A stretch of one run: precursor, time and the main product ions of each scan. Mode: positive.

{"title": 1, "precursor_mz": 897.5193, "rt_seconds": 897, "peak_list": {"109.1408": 27, "123.1497": 52, "125.1644": 22, "129.1575": 68, "137.1229": 97, "139.1377": 50, "153.1116": 26, "179.1550": 66, "183.1127": 29, "263.1927": 94, "281.2002": 28, "331.2085": 100, "363.2310": 55, "375.1941": 49, "391.2598": 46, "407.2169": 90, "409.2691": 27, "439.2409": 24, "471.2646": 23, "689.4247": 23, "751.4236": 26, "897.5181": 41}}

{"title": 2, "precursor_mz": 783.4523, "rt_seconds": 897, "peak_list": {"99.1255": 19, "109.1408": 30, "123.1499": 27, "125.1642": 17, "135.1443": 13, "137.1229": 67, "139.1374": 25, "149.1545": 22, "151.1327": 17, "153.1112": 19, "179.1549": 26, "263.1927": 100, "331.2089": 35, "363.2327": 15, "407.2180": 22, "523.4745": 24, "593.3497": 12, "625.3722": 17, "657.3999": 16, "689.4249": 13, "721.4509": 24, "783.4496": 29}}

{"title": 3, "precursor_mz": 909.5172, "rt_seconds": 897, "peak_list": {"829.5034": 1, "847.5144": 100, "865.5254": 16, "891.5058": 2, "909.5142": 49}}

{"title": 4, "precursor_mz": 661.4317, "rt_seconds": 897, "peak_list": {"119.1566": 18, "123.1498": 38, "135.1446": 21, "137.1231": 43, "139.1374": 17, "147.1759": 19, "151.1685": 17, "161.1865": 94, "179.1918": 31, "187.1938": 15, "193.1668": 37, "197.1967": 23, "245.1854": 15, "247.2002": 33, "265.2079": 100, "295.2133": 15, "333.2247": 54, "347.2377": 19, "387.2648": 21, "579.3675": 33, "597.3771": 16, "611.3934": 32}}

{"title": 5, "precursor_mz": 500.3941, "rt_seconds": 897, "peak_list": {"156.1371": 28, "210.1671": 16, "348.2849": 17, "482.3843": 13, "500.3924": 100}}

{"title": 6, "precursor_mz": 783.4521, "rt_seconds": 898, "peak_list": {"99.1255": 19, "109.1408": 28, "123.1498": 30, "125.1643": 16, "137.1229": 68, "139.1380": 24, "149.1547": 20, "151.1333": 16, "153.1118": 23, "179.1555": 28, "263.1926": 100, "319.2113": 12, "331.2086": 34, "363.2314": 15, "407.2165": 19, "523.4756": 16, "593.3474": 13, "625.3743": 15, "657.3998": 15, "689.4234": 13, "721.4498": 26, "783.4504": 27}}

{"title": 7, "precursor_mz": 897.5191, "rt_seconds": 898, "peak_list": {"109.1409": 28, "123.1497": 49, "129.1574": 64, "137.1228": 87, "139.1376": 44, "153.1115": 25, "179.1550": 61, "183.1126": 25, "263.1928": 99, "281.2004": 30, "331.2089": 98, "363.2313": 57, "375.1933": 46, "391.2599": 52, "407.2172": 100, "409.2696": 28, "439.2402": 26, "471.2650": 26, "657.4003": 22, "689.4246": 25, "751.4241": 28, "897.5167": 46}}

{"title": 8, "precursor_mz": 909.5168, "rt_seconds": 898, "peak_list": {"829.5066": 1, "847.5147": 100, "865.5253": 17, "909.5154": 45}}

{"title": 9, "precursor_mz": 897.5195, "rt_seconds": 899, "peak_list": {"109.1409": 30, "123.1498": 52, "129.1575": 68, "137.1229": 94, "139.1379": 46, "149.1547": 21, "153.1116": 24, "179.1551": 62, "183.1125": 26, "263.1928": 99, "281.2002": 30, "331.2090": 100, "363.2312": 54, "375.1943": 47, "391.2600": 48, "407.2170": 89, "409.2686": 28, "439.2408": 28, "471.2646": 24, "689.4246": 22, "751.4241": 24, "897.5180": 41}}

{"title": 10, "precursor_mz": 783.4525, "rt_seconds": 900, "peak_list": {"99.1254": 17, "123.1496": 26, "125.1645": 18, "135.1443": 12, "137.1227": 64, "139.1376": 25, "149.1543": 20, "151.1330": 16, "153.1117": 21, "179.1552": 22, "245.1851": 11, "263.1928": 100, "331.2092": 33, "363.2310": 18, "407.2172": 22, "523.4756": 14, "593.3486": 14, "625.3737": 17, "657.3998": 15, "689.4238": 15, "721.4501": 27, "783.4487": 29}}

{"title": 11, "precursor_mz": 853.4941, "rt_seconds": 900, "peak_list": {"109.1409": 19, "123.1498": 19, "125.1283": 14, "127.1432": 21, "129.1575": 57, "179.1550": 30, "193.1670": 35, "245.1859": 13, "263.1930": 69, "281.2005": 24, "301.2026": 23, "319.2103": 100, "351.2330": 18, "363.1954": 29, "391.2600": 37, "409.2692": 16, "413.2271": 18, "445.2520": 14, "613.3727": 18, "707.3981": 19, "725.4064": 16, "853.4899": 33}}

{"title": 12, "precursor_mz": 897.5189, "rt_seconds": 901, "peak_list": {"109.1406": 30, "123.1496": 52, "129.1573": 68, "137.1227": 91, "139.1377": 48, "153.1113": 24, "179.1548": 65, "183.1124": 28, "263.1923": 100, "281.2003": 29, "331.2085": 100, "363.2307": 56, "375.1938": 47, "391.2595": 52, "407.2163": 96, "409.2681": 27, "439.2405": 29, "471.2645": 25, "657.3987": 22, "689.4240": 24, "751.4235": 26, "897.5165": 38}}

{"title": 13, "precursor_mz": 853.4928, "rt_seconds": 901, "peak_list": {"109.1408": 16, "123.1496": 15, "127.1425": 18, "129.1573": 51, "179.1544": 26, "193.1664": 28, "263.1923": 64, "281.1997": 23, "301.2018": 21, "319.2097": 100, "351.2319": 17, "363.1942": 26, "391.2589": 33, "395.2171": 13, "409.2680": 15, "413.2269": 17, "445.2508": 15, "581.3480": 13, "613.3729": 18, "707.3965": 19, "725.4069": 16, "853.4897": 28}}

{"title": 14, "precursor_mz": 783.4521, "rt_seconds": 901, "peak_list": {"99.1253": 15, "109.1405": 26, "123.1494": 31, "125.1638": 18, "137.1225": 64, "139.1377": 20, "149.1543": 22, "151.1326": 15, "153.1118": 19, "179.1545": 27, "193.1671": 12, "263.1922": 100, "319.2094": 12, "331.2081": 35, "363.2305": 20, "407.2163": 20, "593.3461": 13, "625.3719": 18, "657.3976": 16, "689.4216": 14, "721.4480": 29, "783.4487": 28}}

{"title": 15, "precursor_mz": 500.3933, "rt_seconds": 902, "peak_list": {"156.1362": 31, "210.1675": 14, "348.2859": 19, "500.3920": 100}}

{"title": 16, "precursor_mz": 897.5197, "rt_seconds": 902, "peak_list": {"109.1407": 29, "123.1494": 47, "129.1573": 64, "137.1225": 84, "139.1373": 44, "153.1112": 23, "179.1547": 63, "183.1120": 25, "263.1921": 95, "281.1991": 28, "331.2078": 100, "363.2297": 56, "375.1930": 46, "391.2588": 49, "407.2156": 96, "409.2674": 29, "439.2395": 27, "471.2629": 26, "657.3967": 23, "689.4229": 25, "751.4207": 27, "897.5153": 42}}

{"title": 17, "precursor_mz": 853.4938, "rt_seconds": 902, "peak_list": {"109.1405": 20, "123.1491": 18, "125.1277": 12, "127.1424": 24, "129.1571": 58, "179.1544": 29, "193.1660": 35, "263.1920": 70, "281.1994": 23, "301.2011": 21, "319.2092": 100, "351.2315": 16, "363.1937": 27, "391.2588": 36, "395.2169": 12, "409.2681": 15, "413.2265": 17, "445.2494": 14, "613.3727": 18, "707.3969": 17, "725.4059": 14, "853.4893": 30}}

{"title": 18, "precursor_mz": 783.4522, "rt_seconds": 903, "peak_list": {"99.1253": 18, "109.1404": 26, "123.1493": 28, "125.1640": 18, "137.1226": 66, "139.1370": 24, "149.1541": 21, "151.1328": 14, "153.1115": 17, "179.1545": 27, "245.1847": 12, "263.1922": 100, "319.2090": 12, "331.2079": 36, "363.2305": 17, "407.2171": 23, "593.3463": 15, "625.3719": 16, "657.3965": 19, "689.4224": 13, "721.4481": 32, "783.4479": 33}}

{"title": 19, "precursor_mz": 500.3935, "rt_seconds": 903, "peak_list": {"156.1362": 22, "172.1258": 75, "210.1678": 9, "224.1788": 4, "348.2850": 12, "482.3820": 9, "500.3911": 100}}

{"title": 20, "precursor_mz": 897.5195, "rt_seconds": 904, "peak_list": {"109.1405": 27, "123.1492": 50, "129.1572": 63, "137.1223": 89, "139.1373": 43, "153.1112": 25, "179.1544": 61, "183.1119": 26, "263.1917": 97, "281.1991": 28, "331.2078": 100, "363.2298": 56, "375.1928": 48, "391.2585": 54, "407.2155": 100, "409.2670": 29, "439.2392": 30, "471.2635": 25, "657.3964": 23, "689.4223": 27, "751.4214": 26, "897.5147": 40}}

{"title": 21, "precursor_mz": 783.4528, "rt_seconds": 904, "peak_list": {"99.1251": 18, "113.1333": 12, "123.1495": 32, "125.1638": 15, "137.1224": 76, "139.1373": 29, "147.1754": 13, "149.1537": 25, "153.1107": 18, "179.1546": 24, "193.1669": 13, "263.1920": 100, "319.2091": 13, "331.2080": 42, "363.2298": 18, "407.2163": 20, "593.3474": 15, "625.3712": 15, "657.3970": 16, "689.4219": 17, "721.4468": 32, "783.4498": 36}}

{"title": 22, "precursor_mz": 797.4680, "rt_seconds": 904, "peak_list": {"99.1257": 11, "113.1334": 6, "123.1496": 13, "125.1637": 22, "135.1438": 7, "137.1225": 25, "139.1371": 8, "149.1543": 29, "151.1323": 8, "153.1115": 10, "163.1289": 8, "179.1546": 11, "233.1872": 18, "259.1973": 7, "277.2052": 100, "331.2074": 13, "347.2369": 7, "407.2173": 14, "537.4892": 17, "639.3874": 6, "735.4631": 11, "797.4634": 46}}

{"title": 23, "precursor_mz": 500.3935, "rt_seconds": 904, "peak_list": {"156.1361": 18, "172.1256": 100, "348.2832": 9, "482.3831": 6, "500.3911": 98}}

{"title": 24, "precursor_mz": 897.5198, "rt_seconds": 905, "peak_list": {"109.1406": 25, "123.1495": 45, "129.1573": 61, "137.1226": 77, "139.1375": 40, "179.1547": 56, "183.1120": 23, "263.1923": 88, "281.1996": 26, "331.2079": 97, "363.2303": 55, "375.1933": 46, "391.2586": 51, "407.2158": 100, "408.2190": 22, "409.2675": 28, "439.2394": 31, "471.2640": 28, "657.3983": 27, "689.4236": 28, "751.4227": 28, "897.5160": 40}}

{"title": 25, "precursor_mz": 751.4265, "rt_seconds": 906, "peak_list": {"123.1496": 15, "135.1439": 7, "137.1223": 33, "139.1377": 24, "149.1542": 17, "151.1703": 5, "159.1704": 5, "177.1395": 4, "179.1554": 18, "183.1120": 11, "263.1922": 100, "331.2092": 27, "407.2164": 24, "669.3654": 8}}

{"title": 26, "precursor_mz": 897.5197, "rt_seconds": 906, "peak_list": {"109.1408": 25, "123.1495": 44, "129.1574": 61, "137.1227": 80, "139.1376": 43, "153.1114": 22, "179.1548": 58, "183.1125": 24, "263.1926": 93, "281.1999": 26, "331.2083": 98, "363.2305": 56, "375.1936": 46, "391.2595": 52, "407.2164": 100, "409.2676": 28, "439.2404": 31, "471.2645": 27, "657.3987": 25, "689.4248": 26, "751.4242": 29, "897.5172": 41}}

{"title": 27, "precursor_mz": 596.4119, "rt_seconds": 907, "peak_list": {"119.1568": 5, "133.1661": 4, "143.1463": 4, "145.1610": 7, "156.1366": 24, "172.1261": 14, "174.1417": 11, "182.1443": 6, "185.1796": 3, "194.1403": 5, "196.1555": 22, "210.1672": 15, "212.1461": 30, "226.1588": 10, "228.1723": 3, "240.1718": 3, "318.2060": 2, "322.1994": 11, "358.2325": 3, "376.2413": 4, "578.3997": 25, "596.4096": 100}}

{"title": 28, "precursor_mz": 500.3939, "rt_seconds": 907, "peak_list": {"144.1408": 1, "172.1260": 100, "173.1292": 13, "184.1223": 1, "186.1368": 1, "228.1737": 2, "240.1716": 1, "500.3922": 45}}

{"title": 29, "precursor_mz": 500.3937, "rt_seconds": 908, "peak_list": {"144.1407": 2, "172.1263": 100, "173.1291": 21, "184.1223": 2, "186.1372": 2, "226.1582": 1, "228.1733": 3, "240.1709": 3, "296.2234": 2, "500.3924": 94}}

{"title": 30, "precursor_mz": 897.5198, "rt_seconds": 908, "peak_list": {"109.1405": 24, "123.1493": 41, "129.1571": 56, "137.1225": 74, "139.1373": 37, "179.1544": 55, "183.1118": 22, "263.1920": 89, "281.1995": 28, "331.2080": 93, "363.2307": 57, "375.1927": 45, "391.2588": 52, "407.2160": 100, "409.2680": 27, "439.2402": 29, "471.2641": 26, "625.3729": 20, "657.3979": 23, "689.4233": 23, "751.4226": 26, "897.5156": 40}}

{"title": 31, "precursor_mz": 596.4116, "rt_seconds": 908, "peak_list": {"119.1566": 5, "131.1507": 4, "133.1660": 4, "145.1609": 5, "156.1367": 23, "168.1322": 4, "172.1259": 14, "173.1329": 9, "174.1408": 10, "182.1437": 6, "194.1404": 5, "196.1554": 23, "197.1601": 4, "208.1522": 5, "210.1672": 15, "212.1461": 28, "226.1584": 10, "322.1993": 11, "376.2401": 4, "560.3894": 6, "578.3997": 25, "596.4098": 100}}

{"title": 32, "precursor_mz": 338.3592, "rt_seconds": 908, "peak_list": {"125.1642": 3, "135.1808": 4, "139.1738": 2, "142.1837": 2, "149.1913": 3, "153.1843": 1, "156.1940": 2, "163.2016": 2, "167.1950": 1, "170.2051": 1, "177.2127": 1, "184.2162": 2, "198.2281": 2, "212.2402": 2, "226.2526": 2, "240.2656": 2, "254.2775": 2, "268.2908": 1, "282.3039": 2, "303.3267": 9, "321.3343": 20, "338.3585": 100}}

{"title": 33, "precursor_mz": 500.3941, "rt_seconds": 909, "peak_list": {"144.1409": 2, "172.1263": 100, "173.1290": 23, "184.1221": 2, "186.1373": 2, "226.1583": 1, "228.1736": 4, "240.1709": 3, "296.2236": 2, "500.3922": 96}}

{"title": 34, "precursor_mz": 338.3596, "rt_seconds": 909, "peak_list": {"125.1640": 2, "135.1804": 4, "139.1738": 2, "142.1831": 2, "149.1903": 3, "153.1841": 1, "156.1935": 2, "163.2009": 2, "170.2046": 2, "177.2126": 1, "184.2160": 2, "198.2274": 2, "212.2397": 2, "226.2519": 2, "240.2641": 2, "254.2774": 2, "268.2903": 2, "282.3037": 1, "296.3170": 1, "303.3257": 9, "321.3337": 21, "338.3582": 100}}

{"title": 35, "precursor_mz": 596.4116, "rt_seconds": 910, "peak_list": {"119.1571": 5, "131.1505": 5, "143.1465": 4, "145.1611": 8, "156.1364": 27, "172.1260": 15, "174.1408": 11, "182.1447": 6, "185.1790": 4, "194.1404": 6, "196.1551": 24, "199.1911": 3, "208.1523": 6, "210.1680": 16, "212.1460": 37, "226.1593": 13, "228.1727": 3, "322.1987": 12, "376.2413": 4, "560.3896": 5, "578.3990": 24, "596.4081": 100}}

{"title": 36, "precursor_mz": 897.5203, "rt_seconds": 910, "peak_list": {"109.1403": 31, "123.1493": 49, "129.1572": 69, "137.1226": 91, "139.1375": 48, "153.1113": 25, "179.1546": 64, "183.1122": 28, "263.1921": 100, "281.1993": 31, "331.2077": 99, "363.2301": 60, "375.1930": 45, "391.2589": 53, "395.2532": 21, "407.2161": 99, "409.2679": 26, "439.2401": 27, "471.2642": 25, "689.4225": 22, "751.4225": 27, "897.5148": 50}}

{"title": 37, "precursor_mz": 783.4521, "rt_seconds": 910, "peak_list": {"99.1253": 15, "109.1405": 23, "123.1492": 22, "125.1640": 14, "137.1223": 58, "139.1371": 20, "149.1540": 16, "151.1324": 14, "153.1110": 18, "179.1544": 23, "245.1848": 10, "263.1919": 100, "319.2099": 11, "331.2074": 38, "363.2299": 18, "407.2156": 25, "593.3464": 17, "625.3713": 19, "657.3970": 18, "689.4215": 15, "721.4474": 30, "783.4485": 31}}

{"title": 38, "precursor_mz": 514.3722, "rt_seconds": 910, "peak_list": {"119.1565": 5, "133.1661": 7, "145.1602": 6, "156.1364": 22, "168.1318": 5, "172.1257": 14, "174.1402": 5, "182.1433": 10, "194.1392": 5, "196.1546": 39, "208.1528": 4, "210.1671": 25, "212.1460": 57, "226.1586": 9, "228.1733": 3, "296.2249": 4, "362.2630": 5, "478.3518": 3, "496.3599": 33, "514.3691": 100}}

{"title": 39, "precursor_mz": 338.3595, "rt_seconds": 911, "peak_list": {"135.1805": 5, "139.1734": 2, "149.1905": 3, "153.1840": 1, "156.1939": 2, "167.1948": 1, "170.2050": 2, "184.2164": 2, "198.2283": 2, "212.2394": 2, "226.2521": 2, "240.2641": 2, "254.2780": 2, "268.2908": 2, "296.3169": 1, "303.3270": 9, "321.3344": 20, "338.3583": 100}}

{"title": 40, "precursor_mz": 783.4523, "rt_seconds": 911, "peak_list": {"99.1253": 16, "109.1405": 24, "123.1494": 23, "125.1641": 14, "137.1225": 58, "139.1374": 21, "149.1542": 17, "151.1328": 14, "153.1114": 18, "179.1546": 24, "263.1921": 100, "319.2094": 12, "331.2079": 38, "363.2302": 21, "375.1931": 12, "407.2158": 27, "593.3475": 20, "625.3731": 23, "657.3990": 22, "689.4234": 17, "721.4495": 32, "783.4488": 31}}

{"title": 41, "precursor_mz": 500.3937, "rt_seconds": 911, "peak_list": {"144.1409": 1, "172.1259": 100, "173.1292": 12, "184.1220": 1, "228.1735": 2, "240.1716": 1, "296.2227": 1, "500.3922": 35}}

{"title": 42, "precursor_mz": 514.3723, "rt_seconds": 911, "peak_list": {"133.1653": 5, "145.1608": 6, "156.1364": 18, "168.1322": 5, "172.1264": 13, "174.1410": 6, "182.1435": 7, "194.1417": 5, "196.1551": 36, "208.1517": 4, "210.1673": 24, "212.1459": 55, "226.1582": 10, "308.2209": 2, "362.2627": 4, "496.3606": 25, "514.3710": 100}}

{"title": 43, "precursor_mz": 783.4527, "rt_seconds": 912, "peak_list": {"99.1255": 17, "109.1407": 24, "123.1496": 25, "125.1644": 16, "137.1227": 63, "139.1376": 22, "149.1546": 18, "151.1331": 15, "153.1115": 19, "179.1549": 26, "263.1924": 100, "264.1958": 17, "319.2101": 14, "331.2084": 37, "363.2309": 19, "407.2167": 29, "593.3481": 19, "625.3737": 23, "657.3990": 21, "689.4246": 17, "721.4505": 33, "783.4499": 31}}

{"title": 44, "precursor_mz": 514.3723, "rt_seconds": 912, "peak_list": {"133.1656": 3, "145.1612": 2, "156.1367": 14, "168.1324": 2, "172.1266": 11, "182.1440": 5, "186.1380": 1, "194.1404": 5, "196.1554": 17, "198.1348": 3, "208.1522": 5, "210.1673": 12, "212.1464": 38, "226.1585": 9, "228.1726": 2, "276.2010": 1, "306.2064": 1, "322.1988": 3, "360.2473": 4, "496.3626": 10, "514.3710": 100}}

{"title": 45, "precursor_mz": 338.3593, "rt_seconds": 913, "peak_list": {"69.1713": 6, "83.1767": 13, "95.1685": 8, "97.1841": 10, "109.1767": 5, "121.1716": 7, "128.1741": 5, "149.1904": 4, "321.3343": 22, "338.3588": 100}}

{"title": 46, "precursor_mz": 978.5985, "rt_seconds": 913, "peak_list": {"109.1405": 6, "123.1494": 8, "129.1572": 13, "137.1229": 20, "139.1373": 9, "179.1546": 11, "235.1674": 7, "245.1842": 6, "263.1927": 67, "313.1999": 6, "331.2086": 46, "351.2331": 6, "375.1937": 10, "407.2173": 5, "593.3477": 5, "743.4349": 5, "889.5245": 69, "916.5962": 25, "921.5510": 50, "946.5693": 11, "951.5258": 100, "978.5963": 87}}

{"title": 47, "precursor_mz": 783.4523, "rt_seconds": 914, "peak_list": {"99.1254": 18, "109.1407": 25, "123.1495": 25, "125.1642": 16, "137.1226": 66, "139.1374": 21, "149.1542": 18, "151.1328": 15, "153.1114": 19, "179.1545": 26, "263.1923": 100, "264.1959": 17, "319.2097": 14, "331.2078": 37, "363.2307": 19, "407.2163": 27, "593.3475": 19, "625.3731": 21, "657.3979": 20, "689.4242": 16, "721.4494": 32, "783.4489": 32}}

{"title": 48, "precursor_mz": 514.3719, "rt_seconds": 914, "peak_list": {"133.1659": 2, "145.1606": 2, "156.1362": 13, "168.1328": 2, "172.1262": 12, "174.1408": 7, "180.1282": 2, "182.1439": 5, "184.1222": 2, "194.1402": 5, "196.1551": 11, "198.1336": 2, "208.1525": 3, "210.1674": 9, "212.1459": 32, "224.1430": 2, "226.1586": 9, "228.1730": 2, "322.1989": 3, "360.2464": 4, "496.3613": 8, "514.3710": 100}}

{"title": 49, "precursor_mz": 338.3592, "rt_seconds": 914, "peak_list": {"135.1809": 4, "156.1941": 3, "184.2166": 3, "212.2395": 3, "321.3338": 19, "338.3583": 100}}

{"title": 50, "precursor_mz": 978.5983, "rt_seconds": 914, "peak_list": {"109.1404": 6, "123.1495": 9, "129.1576": 14, "137.1227": 21, "139.1375": 11, "179.1545": 11, "235.1662": 6, "247.1644": 9, "263.1922": 75, "313.1990": 5, "331.2080": 46, "375.1933": 12, "383.2516": 5, "407.2173": 5, "593.3484": 7, "743.4300": 4, "889.5233": 73, "916.5929": 26, "921.5503": 50, "946.5697": 11, "951.5241": 100, "978.5950": 87}}

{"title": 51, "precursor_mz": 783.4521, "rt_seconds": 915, "peak_list": {"99.1254": 18, "109.1406": 25, "123.1495": 25, "125.1640": 16, "137.1225": 64, "139.1373": 22, "149.1543": 18, "151.1328": 16, "153.1114": 20, "179.1547": 28, "263.1920": 100, "319.2097": 13, "331.2076": 36, "333.2239": 13, "363.2304": 19, "407.2158": 26, "593.3471": 16, "625.3724": 20, "657.3976": 18, "689.4229": 15, "721.4484": 29, "783.4480": 30}}

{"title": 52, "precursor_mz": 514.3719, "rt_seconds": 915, "peak_list": {"119.1562": 3, "133.1654": 2, "145.1605": 3, "156.1366": 13, "159.1712": 2, "172.1258": 12, "174.1401": 7, "180.1287": 3, "182.1431": 5, "194.1401": 5, "196.1554": 12, "198.1341": 2, "208.1517": 4, "210.1672": 11, "212.1460": 35, "224.1437": 2, "226.1581": 9, "228.1729": 2, "322.1991": 4, "360.2475": 4, "496.3613": 8, "514.3707": 100}}

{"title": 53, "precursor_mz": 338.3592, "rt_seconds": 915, "peak_list": {"135.1803": 6, "149.1905": 4, "163.2029": 2, "198.2284": 2, "212.2395": 3, "254.2769": 3, "303.3256": 8, "321.3345": 19, "338.3581": 100}}

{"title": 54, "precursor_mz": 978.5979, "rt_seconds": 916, "peak_list": {"109.1404": 7, "123.1491": 7, "129.1572": 14, "137.1226": 21, "139.1379": 10, "151.1321": 4, "179.1551": 12, "235.1660": 5, "263.1921": 67, "313.1996": 4, "331.2083": 43, "363.2316": 6, "375.1938": 12, "593.3463": 6, "625.3715": 5, "743.4313": 5, "889.5233": 70, "916.5932": 23, "921.5505": 50, "946.5668": 9, "951.5245": 100, "978.5954": 79}}

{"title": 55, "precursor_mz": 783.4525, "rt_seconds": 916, "peak_list": {"99.1255": 21, "109.1407": 27, "123.1497": 28, "125.1642": 18, "137.1227": 73, "139.1377": 24, "149.1544": 20, "151.1326": 17, "153.1115": 21, "179.1549": 28, "193.1668": 13, "263.1923": 100, "319.2097": 14, "331.2083": 37, "363.2305": 20, "407.2162": 23, "593.3470": 15, "625.3720": 18, "657.3983": 17, "689.4246": 14, "721.4503": 27, "783.4485": 31}}

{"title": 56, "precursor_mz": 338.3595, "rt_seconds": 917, "peak_list": {"125.1641": 3, "135.1800": 5, "149.1913": 4, "156.1933": 2, "184.2161": 2, "198.2276": 1, "226.2523": 2, "268.2909": 2, "303.3262": 8, "321.3343": 19, "338.3583": 100}}

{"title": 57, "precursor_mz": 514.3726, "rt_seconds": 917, "peak_list": {"119.1561": 4, "145.1617": 4, "156.1366": 20, "172.1263": 14, "182.1446": 5, "194.1400": 6, "196.1547": 13, "208.1512": 6, "210.1676": 11, "212.1457": 35, "226.1577": 10, "496.3628": 8, "514.3703": 100}}

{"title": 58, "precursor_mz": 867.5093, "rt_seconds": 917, "peak_list": {"109.1406": 17, "123.1495": 30, "125.1640": 14, "129.1572": 55, "141.1522": 28, "149.1546": 13, "179.1549": 17, "193.1661": 42, "245.1850": 15, "263.1923": 56, "281.1999": 24, "315.2157": 16, "333.2233": 100, "365.2461": 21, "377.2082": 19, "391.2592": 31, "409.2324": 17, "441.2566": 13, "627.3886": 26, "659.4142": 18, "721.4117": 14, "867.5052": 35}}

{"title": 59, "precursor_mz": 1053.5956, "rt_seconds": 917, "peak_list": {"973.5799": 3, "991.5901": 100, "1009.5997": 24, "1035.5819": 5, "1053.5916": 99}}

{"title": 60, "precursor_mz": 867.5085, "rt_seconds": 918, "peak_list": {"109.1408": 19, "123.1495": 33, "125.1639": 16, "129.1573": 63, "141.1522": 32, "149.1540": 14, "179.1544": 19, "193.1661": 42, "219.1754": 13, "245.1856": 17, "263.1922": 58, "281.1997": 26, "315.2149": 16, "333.2233": 100, "365.2452": 19, "377.2081": 20, "391.2588": 31, "409.2314": 16, "627.3874": 25, "659.4127": 16, "739.4219": 13, "867.5057": 31}}

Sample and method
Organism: Streptomyces sp.
Preparation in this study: Culture filtrate by C18 SPE (20-100% acetonitrile steps) plus methanol extract of cell pellet, combined, dried; UHPLC-MS/MS positive mode on Bruker ImpactII Qq-TOF.
Method: positive mode LC-MS/MS
Strain: SCSIO 001680 (strain 63)
Time: 6 days
Medium: R5A
Material: culture supernatant and cell pellet extract
Project: Streptomyces sp. SCSIO 001680 associated with nudibranch
Keywords: streptomyces metablom
Repository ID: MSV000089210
